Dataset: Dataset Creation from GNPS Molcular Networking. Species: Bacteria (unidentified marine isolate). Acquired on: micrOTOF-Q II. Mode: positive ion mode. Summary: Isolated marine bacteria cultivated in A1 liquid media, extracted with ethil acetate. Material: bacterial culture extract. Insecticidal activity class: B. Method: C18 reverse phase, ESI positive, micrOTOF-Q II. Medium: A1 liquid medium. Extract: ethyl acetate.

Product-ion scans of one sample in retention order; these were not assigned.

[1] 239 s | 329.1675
[96.0824:2]
[97.0774:4]
[109.0752:10]
[110.0684:2]
[111.0853:3]
[123.0951:2]
[157.0741:2]
[267.1658:5]
[310.1282:2]
[311.1636:2]
[312.1599:2]
[313.1161:3]
[327.1722:4]
[329.1702:100]

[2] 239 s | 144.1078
[68.9899:10]
[95.9935:14]
[97.0051:9]
[111.8395:3]
[112.0192:100]
[113.0292:38]
[114.0323:16]
[117.0744:11]
[118.0556:6]
[126.0276:5]
[126.1175:4]

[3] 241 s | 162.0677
[101.0249:17]
[102.0200:13]
[103.0525:18]
[104.0445:7]
[105.0644:100]
[106.0586:15]
[112.0289:12]
[114.0832:11]
[118.0338:17]
[119.0404:10]
[120.0695:15]
[121.0539:42]
[144.0778:8]
[162.0664:15]

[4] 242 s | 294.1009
[107.0483:45]
[110.0586:29]
[118.0489:37]
[121.0453:33]
[122.0876:30]
[132.0379:36]
[134.0627:37]
[140.0051:27]
[144.0787:27]
[148.0523:29]
[164.0156:27]
[199.0596:26]
[278.0862:100]
[292.0880:30]

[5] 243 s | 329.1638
[101.0182:11]
[109.0742:100]
[110.0924:11]
[111.0919:29]
[117.0377:10]
[123.0933:19]
[131.0656:11]
[133.0622:12]
[267.1729:21]
[268.1269:10]
[283.1633:18]
[311.1612:50]
[313.1218:18]
[327.1746:22]

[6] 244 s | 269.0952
[106.0734:29]
[109.0649:24]
[110.0265:23]
[119.0506:18]
[123.0922:27]
[124.0789:25]
[126.0268:24]
[130.0596:32]
[131.0732:22]
[146.1554:27]
[160.0709:20]
[163.1025:25]
[267.1129:59]
[269.0947:100]

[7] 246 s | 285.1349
[100.0759:21]
[103.0421:25]
[110.0766:34]
[113.0283:42]
[114.0305:16]
[115.0468:16]
[120.0726:24]
[126.0363:21]
[192.1142:15]
[266.0962:15]
[267.1565:17]
[268.1974:15]
[269.1375:24]
[285.1311:100]

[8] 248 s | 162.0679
[91.0488:12]
[93.0273:7]
[103.0455:41]
[105.0670:90]
[107.0723:9]
[111.8474:4]
[114.0024:7]
[115.0630:19]
[117.0554:13]
[119.9775:5]
[120.0545:100]
[121.0519:11]
[122.0799:5]
[136.0459:12]

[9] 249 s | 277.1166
[94.0410:35]
[96.0773:35]
[105.0780:35]
[107.0483:86]
[108.0481:100]
[113.0356:37]
[119.0419:81]
[122.0334:45]
[129.0704:46]
[136.0750:62]
[143.0860:34]
[144.0783:42]
[164.1055:35]
[262.0904:35]

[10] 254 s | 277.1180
[97.0335:15]
[98.0709:12]
[103.0456:60]
[107.0459:100]
[108.0517:25]
[119.0469:12]
[120.0543:18]
[127.0627:17]
[128.0479:21]
[129.0479:14]
[134.0538:14]
[135.0545:15]
[136.0753:23]
[149.0203:15]

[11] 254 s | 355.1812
[110.0644:30]
[122.0652:9]
[123.0779:9]
[130.0725:5]
[267.1241:6]
[277.1256:5]
[279.1721:6]
[281.1106:8]
[299.1166:100]
[300.1223:12]
[301.1157:8]
[308.1568:5]
[336.1537:6]
[353.1064:11]

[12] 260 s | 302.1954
[102.0882:100]
[115.0961:29]
[117.0698:27]
[129.0307:18]
[130.0623:48]
[131.0660:23]
[133.0543:19]
[157.0713:18]
[159.0724:22]
[161.0737:18]
[196.0586:17]
[286.0848:17]
[287.1379:18]
[300.1482:26]

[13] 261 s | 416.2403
[96.0745:3]
[110.0539:19]
[111.0199:5]
[126.1024:4]
[127.0837:3]
[164.9850:3]
[330.0480:4]
[333.1102:4]
[349.0451:7]
[363.0496:4]
[377.0334:9]
[380.2049:3]
[398.2144:3]
[416.2383:100]

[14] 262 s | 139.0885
[107.0535:18]
[108.0721:23]
[109.0773:100]
[110.0823:37]
[111.0549:17]
[121.0740:20]

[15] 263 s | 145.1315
[63.9914:18]
[99.0215:39]
[105.0532:30]
[112.0147:49]
[113.0300:100]
[114.0226:39]
[117.0600:58]
[126.0429:25]

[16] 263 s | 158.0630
[91.0707:20]
[102.0388:100]
[103.0550:11]
[106.0121:18]
[116.9038:13]

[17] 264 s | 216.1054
[102.0500:4]
[103.0518:23]
[104.0566:4]
[107.0481:99]
[108.0644:6]
[110.0631:52]
[111.0794:3]
[115.0530:4]
[128.0497:3]
[129.0518:5]
[130.0641:100]
[131.0665:13]
[143.0887:4]
[158.0567:19]

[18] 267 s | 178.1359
[93.0497:43]
[97.0703:52]
[100.0739:49]
[103.0465:73]
[104.0611:65]
[109.0681:46]
[121.0706:61]
[130.0619:100]
[134.0707:77]
[136.0442:63]
[138.0453:46]
[146.0773:43]
[157.0751:52]
[178.1390:43]

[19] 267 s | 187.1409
[86.0926:44]
[97.9679:51]
[100.0691:100]
[102.0906:59]
[103.0489:43]
[104.0446:89]
[111.0384:60]
[112.0337:96]
[114.0976:81]
[115.0442:59]
[127.0359:56]
[128.0401:67]
[146.1343:44]
[148.8990:54]

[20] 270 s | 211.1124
[101.0639:14]
[113.0896:20]
[114.0361:14]
[115.0510:100]
[116.0558:18]
[122.0889:13]
[125.0676:13]
[134.0977:12]
[135.9825:12]
[136.0733:25]
[141.1002:16]
[149.1117:12]
[167.0835:12]
[168.0805:12]

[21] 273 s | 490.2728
[98.0697:6]
[113.0199:7]
[135.0576:7]
[263.1461:6]
[268.0959:9]
[277.1091:24]
[277.2386:6]
[278.1414:9]
[285.0870:6]
[291.2370:7]
[319.0316:6]
[366.1213:7]
[410.0881:7]
[490.2688:100]

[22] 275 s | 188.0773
[97.0073:100]
[98.0082:10]
[99.0225:65]
[100.0681:10]
[106.0637:87]
[107.0717:55]
[108.0755:11]
[112.0192:17]
[138.0370:43]
[139.0440:48]
[140.0491:33]
[141.0521:9]
[152.0553:11]
[170.0644:34]

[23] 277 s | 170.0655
[96.0918:7]
[97.0065:23]
[102.0477:28]
[106.0715:32]
[107.0760:100]
[109.0882:18]
[113.0344:25]
[113.1434:4]
[120.0383:28]
[122.0865:48]
[124.0706:19]
[126.0671:22]
[134.0487:15]
[139.0382:38]

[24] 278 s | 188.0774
[97.0068:90]
[98.0096:13]
[99.0231:75]
[106.0647:100]
[107.0709:77]
[112.0223:17]
[115.0485:11]
[138.0347:48]
[139.0429:78]
[140.0527:64]
[141.0517:12]
[152.0515:21]
[170.0642:55]
[171.0701:11]

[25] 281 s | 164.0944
[91.0500:10]
[94.0347:25]
[103.0677:14]
[105.0032:5]
[105.0721:100]
[106.0605:27]
[106.9485:5]
[120.0753:15]
[124.0630:17]
[130.0337:11]

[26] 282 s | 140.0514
[93.0363:47]
[94.0635:44]
[96.0697:44]
[108.0727:100]
[109.0784:29]
[121.0590:14]

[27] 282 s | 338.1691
[106.0639:14]
[108.0520:12]
[109.0608:5]
[133.0825:5]
[135.0889:4]
[267.1295:4]
[279.0689:5]
[292.1361:7]
[295.0424:5]
[303.2984:4]
[320.0939:6]
[322.0348:4]
[335.0417:5]
[338.1677:100]

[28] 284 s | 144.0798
[91.0553:34]
[94.9876:23]
[102.0425:35]
[104.0414:32]
[112.0138:66]
[112.9637:5]
[113.0292:63]
[114.0285:12]
[115.0460:55]
[117.0660:27]
[126.0328:34]
[137.0380:20]
[144.0811:100]

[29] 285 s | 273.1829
[94.0578:12]
[98.0568:14]
[104.0643:9]
[106.0581:13]
[107.0455:9]
[109.0736:16]
[114.0645:9]
[116.0634:9]
[123.0863:19]
[130.0630:22]
[144.1123:9]
[154.0689:18]
[271.1665:20]
[273.1833:100]

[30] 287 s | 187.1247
[94.0640:16]
[97.0057:72]
[99.0227:52]
[106.0636:100]
[107.0787:23]
[112.0187:14]
[115.0551:25]
[117.0604:23]
[118.0605:41]
[128.0575:17]
[138.0336:38]
[139.0429:38]
[145.0778:17]
[170.0599:42]

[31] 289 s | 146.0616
[88.9199:18]
[90.0394:32]
[97.0080:24]
[112.0259:29]
[113.0301:100]
[117.0375:35]
[123.0540:7]
[128.0565:38]
[129.0326:37]
[131.0309:14]

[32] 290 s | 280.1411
[103.0538:54]
[106.0342:29]
[107.0436:46]
[108.0440:48]
[117.0569:32]
[120.0520:49]
[121.0356:29]
[122.0467:28]
[130.0620:42]
[149.0638:32]
[153.0569:22]
[160.0769:25]
[164.0907:100]
[278.1110:80]

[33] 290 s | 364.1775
[107.0896:7]
[110.0224:5]
[219.1506:6]
[280.1022:6]
[281.1246:5]
[289.9124:7]
[292.1139:6]
[316.1062:5]
[329.1341:5]
[344.1337:6]
[345.1376:12]
[346.1418:8]
[362.1606:5]
[364.1770:100]

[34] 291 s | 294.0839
[94.0343:15]
[108.0422:28]
[120.0395:49]
[121.0461:55]
[122.0644:22]
[123.0667:30]
[137.0745:8]
[146.0739:10]
[149.0734:12]
[164.0945:100]
[266.0894:8]
[275.1393:10]
[276.0757:37]
[277.0681:8]

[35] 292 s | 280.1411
[91.0512:30]
[105.0665:33]
[107.0571:48]
[108.0364:32]
[117.0526:42]
[119.0337:23]
[121.0417:53]
[123.0693:59]
[125.0670:22]
[130.0669:100]
[158.0598:27]
[164.0906:33]
[278.1382:39]
[280.1414:94]

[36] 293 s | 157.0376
[94.0388:45]
[97.0067:100]
[102.0441:25]
[103.0494:26]
[124.9975:33]
[130.0627:27]
[138.0519:36]

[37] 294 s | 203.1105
[91.0522:63]
[96.0435:38]
[101.0154:23]
[101.0554:31]
[103.0517:35]
[107.0475:100]
[109.0769:29]
[114.0732:24]
[115.0538:38]
[116.0601:21]
[121.0629:31]
[128.0112:25]
[130.0723:23]
[145.0738:23]

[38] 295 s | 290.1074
[99.0501:36]
[106.0592:75]
[107.0822:74]
[110.0399:37]
[118.0355:47]
[122.0431:35]
[130.0607:100]
[133.0618:46]
[183.0252:48]
[271.2249:35]
[272.1112:39]
[274.1036:49]
[275.1293:39]
[287.0940:38]

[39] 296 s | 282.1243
[99.0414:6]
[103.0516:13]
[106.0625:6]
[107.0428:11]
[110.0660:6]
[116.0578:7]
[121.0536:8]
[130.0652:100]
[131.0664:9]
[132.0579:6]
[149.1033:6]
[158.0718:7]
[164.0955:12]
[264.1330:9]

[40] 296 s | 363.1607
[109.0745:44]
[114.0645:41]
[118.0617:63]
[123.0370:37]
[125.0663:72]
[137.0436:61]
[161.1016:49]
[272.0311:50]
[300.1050:37]
[303.1434:41]
[310.0978:41]
[345.1489:84]
[346.1113:37]
[361.1451:100]

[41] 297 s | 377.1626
[103.0566:6]
[106.0764:5]
[125.0807:6]
[130.0684:8]
[286.1430:7]
[310.1240:15]
[317.1019:7]
[336.9935:8]
[349.0210:6]
[357.1419:6]
[358.1022:10]
[359.1134:8]
[375.1663:12]
[377.1633:100]

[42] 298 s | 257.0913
[89.0538:34]
[103.0482:36]
[107.0538:94]
[108.0410:100]
[109.1292:47]
[110.0605:37]
[121.0598:41]
[130.0630:39]
[135.0558:32]
[143.0766:33]
[146.0743:41]
[150.0803:39]
[170.0423:33]
[255.1742:51]

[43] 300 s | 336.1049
[96.0399:71]
[107.0941:79]
[112.0373:79]
[114.0518:97]
[119.0435:77]
[124.0323:100]
[126.0653:71]
[131.0641:100]
[173.0667:80]
[206.1191:89]
[289.1275:75]
[290.0233:87]
[303.1269:95]
[334.1285:74]

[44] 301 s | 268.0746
[107.0562:6]
[107.9742:6]
[108.0718:5]
[115.0558:22]
[130.0628:7]
[142.0621:9]
[144.9589:5]
[150.0054:5]
[151.0468:6]
[167.0514:6]
[169.0919:6]
[199.0865:6]
[252.7207:7]
[268.0714:100]

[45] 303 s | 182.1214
[93.0519:24]
[94.0618:37]
[97.9672:49]
[104.0416:35]
[106.0603:68]
[107.0506:18]
[118.0483:27]
[120.0573:17]
[121.0721:100]
[122.0748:67]
[125.0666:18]
[133.0895:21]
[135.0857:42]
[153.1005:20]

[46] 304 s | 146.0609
[89.0383:27]
[91.0522:21]
[94.0620:8]
[97.0294:9]
[104.0477:19]
[112.0416:8]
[113.0342:8]
[117.0713:5]
[117.1286:5]
[118.0608:41]
[122.8630:6]
[128.0864:8]
[139.9761:7]
[146.0613:100]

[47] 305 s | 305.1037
[106.0616:40]
[117.0523:45]
[124.0814:26]
[130.0580:33]
[131.0789:26]
[136.0526:24]
[157.0660:33]
[218.0700:23]
[261.1193:22]
[277.1149:36]
[278.1820:22]
[279.1220:100]
[286.0922:28]
[303.1498:30]

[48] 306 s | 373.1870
[109.0820:4]
[110.0562:6]
[123.0866:6]
[126.0630:5]
[130.0576:5]
[318.1531:4]
[331.1415:5]
[343.1127:6]
[353.1433:5]
[355.1843:13]
[356.1921:16]
[357.1983:4]
[371.1658:7]
[373.1912:100]

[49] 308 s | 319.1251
[107.0516:4]
[124.0661:7]
[130.0601:5]
[182.0767:6]
[265.1074:4]
[266.1050:3]
[287.1382:3]
[288.0923:4]
[299.1184:5]
[300.1072:5]
[301.1184:37]
[302.1384:4]
[317.1335:9]
[319.1273:100]

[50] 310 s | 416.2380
[110.0602:14]
[111.0399:6]
[126.0880:3]
[154.0925:3]
[270.1143:3]
[271.0907:3]
[289.1712:2]
[290.1289:3]
[343.1721:3]
[398.2233:6]
[399.2333:4]
[400.1447:3]
[413.9683:2]
[416.2386:100]

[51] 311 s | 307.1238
[109.0697:6]
[115.0373:6]
[121.0736:6]
[122.0662:11]
[123.0741:14]
[140.0503:10]
[153.0284:6]
[261.1197:17]
[277.1093:16]
[279.1275:49]
[280.1258:11]
[288.1081:7]
[305.1046:49]
[307.1193:100]

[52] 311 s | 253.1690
[95.0828:12]
[96.0781:17]
[97.0023:14]
[98.0558:16]
[100.0737:12]
[102.0886:13]
[104.0582:17]
[107.0457:15]
[109.0641:18]
[113.0492:14]
[114.0841:14]
[121.0681:21]
[140.0861:13]
[253.1695:100]

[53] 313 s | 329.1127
[109.0680:19]
[110.0691:95]
[122.0719:28]
[123.0822:100]
[124.0817:44]
[144.0516:16]
[267.1668:32]
[281.1109:18]
[283.1200:19]
[310.1555:18]
[311.1584:40]
[312.1600:18]
[314.0843:16]
[327.1813:43]

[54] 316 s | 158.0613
[89.0404:25]
[100.0576:22]
[102.0375:19]
[103.0499:38]
[128.8781:15]
[129.0360:17]
[130.0601:100]
[144.9737:3]
[146.0481:16]

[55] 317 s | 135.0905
[83.6534:12]
[95.0730:40]
[107.0572:100]

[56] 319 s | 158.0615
[91.0306:4]
[100.0674:36]
[102.0470:100]
[103.0500:80]
[104.0607:20]
[109.0610:21]
[111.0410:20]
[117.0535:26]
[128.0661:18]
[129.9592:4]
[130.0632:56]
[131.0641:38]
[156.1058:21]

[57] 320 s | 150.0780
[90.0415:58]
[92.0424:36]
[104.0375:40]
[107.0565:52]
[109.0710:80]
[114.0401:61]
[123.0863:43]
[126.0486:43]
[134.0612:100]
[135.0904:43]

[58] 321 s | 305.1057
[110.0735:3]
[111.0238:3]
[119.0590:3]
[122.0719:5]
[123.0792:8]
[137.0825:2]
[138.0371:3]
[260.0816:5]
[273.1453:4]
[277.1134:44]
[278.1155:9]
[279.1229:2]
[287.1227:3]
[305.1073:100]

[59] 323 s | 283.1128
[91.0516:14]
[107.0477:24]
[110.0401:17]
[128.0403:27]
[130.0638:100]
[131.0666:51]
[134.0669:15]
[145.0941:21]
[159.0767:28]
[160.9000:14]
[265.1273:17]
[266.0802:18]
[267.1171:15]
[281.1311:22]

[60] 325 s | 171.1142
[91.0471:11]
[95.0552:56]
[97.0596:18]
[98.0921:9]
[101.0451:8]
[102.0447:100]
[111.0497:13]
[112.0453:12]
[116.0660:8]
[117.0554:23]
[119.0462:11]
[126.0362:15]
[128.0541:37]
[129.0577:28]

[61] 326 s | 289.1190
[103.0602:6]
[107.0537:4]
[108.0513:3]
[109.0743:3]
[115.0560:13]
[121.0696:5]
[123.0758:5]
[143.0724:4]
[182.0824:7]
[259.0858:3]
[271.1084:16]
[272.1044:7]
[287.1536:66]
[289.1193:100]

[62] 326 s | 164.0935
[91.0694:3]
[103.0553:36]
[104.8498:8]
[104.9725:8]
[105.0692:100]
[106.0646:16]
[108.0007:10]
[109.0734:11]
[124.0423:11]
[136.0715:23]
[148.0750:8]
[150.1142:16]

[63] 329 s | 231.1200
[102.0429:24]
[103.0484:15]
[104.0538:4]
[105.0508:5]
[107.0426:6]
[109.0530:5]
[128.0503:7]
[129.0564:40]
[130.0636:100]
[131.0667:9]
[133.0544:15]
[144.0762:4]
[156.0672:4]
[157.0624:5]

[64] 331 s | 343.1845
[97.0728:3]
[109.0763:16]
[110.0835:2]
[111.0905:2]
[115.0388:1]
[155.0791:2]
[281.1821:2]
[282.1779:1]
[297.1779:1]
[311.1660:2]
[325.1803:10]
[326.1815:2]
[341.1606:3]
[343.1860:100]

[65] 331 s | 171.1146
[91.0532:97]
[95.0592:99]
[97.0642:40]
[98.0979:31]
[103.0507:20]
[108.0841:22]
[112.0205:24]
[113.0346:30]
[113.9944:20]
[114.0886:100]
[117.0557:20]
[126.0347:21]
[128.0454:21]
[129.0554:23]

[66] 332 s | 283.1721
[97.0702:60]
[103.0571:54]
[104.0411:48]
[107.0434:100]
[109.0525:43]
[118.0636:41]
[123.0691:65]
[124.0828:50]
[130.1009:70]
[131.0649:41]
[263.0995:55]
[265.1297:50]
[267.1078:54]
[281.1243:68]

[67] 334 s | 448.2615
[99.0413:6]
[110.0590:22]
[118.0790:9]
[126.0880:6]
[263.1430:15]
[277.1792:26]
[289.1615:8]
[297.1071:7]
[357.1955:9]
[384.1063:7]
[411.1237:7]
[418.1164:9]
[446.1765:11]
[448.2603:100]

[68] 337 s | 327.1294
[107.0463:100]
[108.0437:31]
[110.0655:65]
[119.0577:25]
[122.0782:27]
[123.0748:45]
[124.0800:48]
[126.0328:21]
[145.0866:23]
[159.1182:23]
[162.0971:22]
[236.1093:24]
[281.1062:23]
[325.1369:28]

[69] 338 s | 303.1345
[98.0604:4]
[107.0533:6]
[111.0428:4]
[115.0526:5]
[120.0356:4]
[130.0645:7]
[144.1052:4]
[261.1235:4]
[285.1232:100]
[286.1259:26]
[287.1257:7]
[287.2187:5]
[301.1696:12]
[303.1338:58]

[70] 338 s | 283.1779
[96.0729:28]
[99.0407:35]
[103.0518:30]
[107.0422:100]
[112.0707:32]
[120.0420:37]
[122.0671:42]
[124.0190:33]
[250.0703:32]
[264.1111:33]
[265.0878:50]
[267.1030:69]
[268.0557:47]
[281.0916:57]

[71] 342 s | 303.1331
[98.0615:3]
[107.0500:8]
[115.0537:5]
[116.0572:2]
[195.0995:3]
[261.1156:6]
[267.1134:4]
[284.1605:2]
[285.1204:100]
[286.1267:20]
[287.1282:5]
[288.1196:2]
[301.1350:3]
[303.1299:51]

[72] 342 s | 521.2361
[98.0573:6]
[107.0488:58]
[108.0517:4]
[113.0703:11]
[119.0462:5]
[136.0752:27]
[137.0767:2]
[147.0427:2]
[154.0754:5]
[155.0821:4]
[261.1238:100]
[262.1237:19]

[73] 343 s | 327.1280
[103.0468:47]
[107.0459:70]
[110.0268:41]
[123.0724:38]
[137.9738:41]
[139.0872:56]
[272.1318:42]
[281.0935:46]
[291.1253:51]
[298.2426:39]
[299.1402:100]
[307.1242:43]
[311.0697:41]
[325.1645:89]

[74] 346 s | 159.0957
[93.0591:44]
[102.0397:100]
[116.0567:45]
[117.0938:26]
[118.0635:81]
[119.0660:32]
[129.0524:39]
[130.0597:33]
[131.0600:45]

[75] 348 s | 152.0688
[107.0499:100]
[115.0527:18]
[130.0679:28]
[150.1102:45]

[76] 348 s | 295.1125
[91.0498:22]
[103.0533:100]
[111.0401:17]
[112.0549:12]
[119.0501:22]
[120.0784:33]
[128.0405:13]
[130.0674:43]
[131.0656:24]
[134.0556:15]
[147.0728:13]
[231.1124:14]
[275.1297:13]
[276.1045:13]

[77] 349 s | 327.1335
[92.0538:21]
[98.0627:23]
[105.0619:21]
[107.0476:100]
[108.0523:46]
[110.0713:35]
[115.1083:20]
[130.0625:34]
[134.0508:22]
[265.0892:32]
[267.2465:20]
[270.1473:21]
[299.1379:44]
[325.1559:96]

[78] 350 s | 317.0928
[98.0609:20]
[102.0868:100]
[107.0368:24]
[110.0519:20]
[121.0554:23]
[124.0951:21]
[130.0611:48]
[134.0557:36]
[269.1455:23]
[280.1050:24]
[284.0981:26]
[286.0908:20]
[299.1056:49]
[315.1716:41]

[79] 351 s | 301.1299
[94.0385:5]
[103.0527:8]
[115.0527:10]
[118.0625:3]
[130.0646:64]
[131.0693:4]
[137.0571:8]
[138.0571:3]
[144.0758:4]
[261.1169:3]
[267.1060:9]
[283.1034:4]
[284.1031:35]
[285.1212:100]

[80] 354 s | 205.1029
[91.0491:29]
[92.0501:5]
[102.0406:4]
[103.0530:82]
[104.0549:10]
[113.0380:6]
[114.0450:18]
[117.0672:6]
[120.0788:100]
[121.0908:10]
[130.0631:6]
[131.0523:13]
[132.0792:7]
[148.0727:5]

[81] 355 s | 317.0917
[102.0868:100]
[105.0323:7]
[106.0831:9]
[107.0418:21]
[123.1119:19]
[130.0631:15]
[132.0386:7]
[269.0884:10]
[282.1491:10]
[284.0956:13]
[286.0847:10]
[297.1525:10]
[299.1070:18]
[315.1620:13]

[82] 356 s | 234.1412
[103.0523:35]
[104.0575:14]
[105.0438:13]
[106.0393:100]
[108.0540:26]
[109.0667:17]
[119.0644:13]
[120.0714:39]
[123.0716:15]
[124.0628:13]
[130.0677:35]
[133.0499:51]
[150.0719:20]
[162.0776:24]

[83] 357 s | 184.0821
[91.0452:56]
[103.0540:36]
[105.0610:45]
[107.0664:45]
[109.0686:40]
[112.1420:40]
[115.0529:100]
[119.0751:48]
[123.0565:33]
[166.0510:17]

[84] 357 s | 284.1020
[107.0522:100]
[109.0235:56]
[110.0715:60]
[117.0682:51]
[119.0465:57]
[128.1056:57]
[130.0595:94]
[132.0787:54]
[137.0651:54]
[141.0212:57]
[145.0579:50]
[147.0661:50]
[168.0842:63]
[268.1521:89]

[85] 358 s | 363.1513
[98.0541:3]
[146.0840:4]
[279.0107:4]
[281.0724:7]
[294.1131:4]
[299.0892:6]
[301.1501:13]
[303.1327:3]
[317.1216:3]
[330.1729:3]
[345.1460:8]
[347.2329:3]
[361.1374:9]
[363.1510:100]

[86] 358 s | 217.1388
[91.0508:10]
[93.0608:5]
[96.0605:4]
[97.0713:100]
[98.0740:21]
[102.0406:6]
[103.0509:52]
[104.0592:10]
[105.0615:4]
[106.0321:4]
[115.0470:4]
[121.0641:83]
[122.0659:7]
[158.0835:4]

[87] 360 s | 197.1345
[97.0365:13]
[98.0559:100]
[100.0730:29]
[107.0651:5]
[108.0689:3]
[109.0895:5]
[112.0266:8]
[113.0634:4]
[124.1103:47]
[125.1145:6]
[141.1346:7]
[153.0624:4]
[154.0719:8]
[169.1329:7]

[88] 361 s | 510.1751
[110.0849:50]
[282.1310:40]
[284.0507:43]
[296.0394:100]
[314.0639:86]
[315.0533:37]
[333.1003:53]
[351.1730:32]
[369.1766:37]
[446.1634:31]
[449.1094:63]
[465.1761:31]
[482.1998:96]
[508.2254:39]

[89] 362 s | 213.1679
[91.0532:35]
[94.0691:55]
[97.0254:35]
[97.0732:43]
[98.0754:36]
[101.0290:31]
[103.0491:41]
[107.0681:32]
[109.0756:50]
[110.0909:31]
[115.0574:86]
[122.0814:63]
[123.0854:91]
[153.1402:100]

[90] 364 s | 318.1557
[107.0453:5]
[108.0599:8]
[124.0723:11]
[130.0668:7]
[133.0448:5]
[250.0898:76]
[251.0853:12]
[260.0944:12]
[275.1251:5]
[298.1311:6]
[299.2359:6]
[301.1584:7]
[316.1354:9]
[318.1538:100]

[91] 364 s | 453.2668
[86.0922:33]
[113.0683:100]
[114.0828:87]
[152.1247:20]
[227.1394:33]
[316.1090:22]
[319.1715:22]
[327.0653:22]
[337.1451:25]
[391.1935:34]
[422.1971:21]
[433.1495:21]
[437.2307:22]
[451.1563:32]
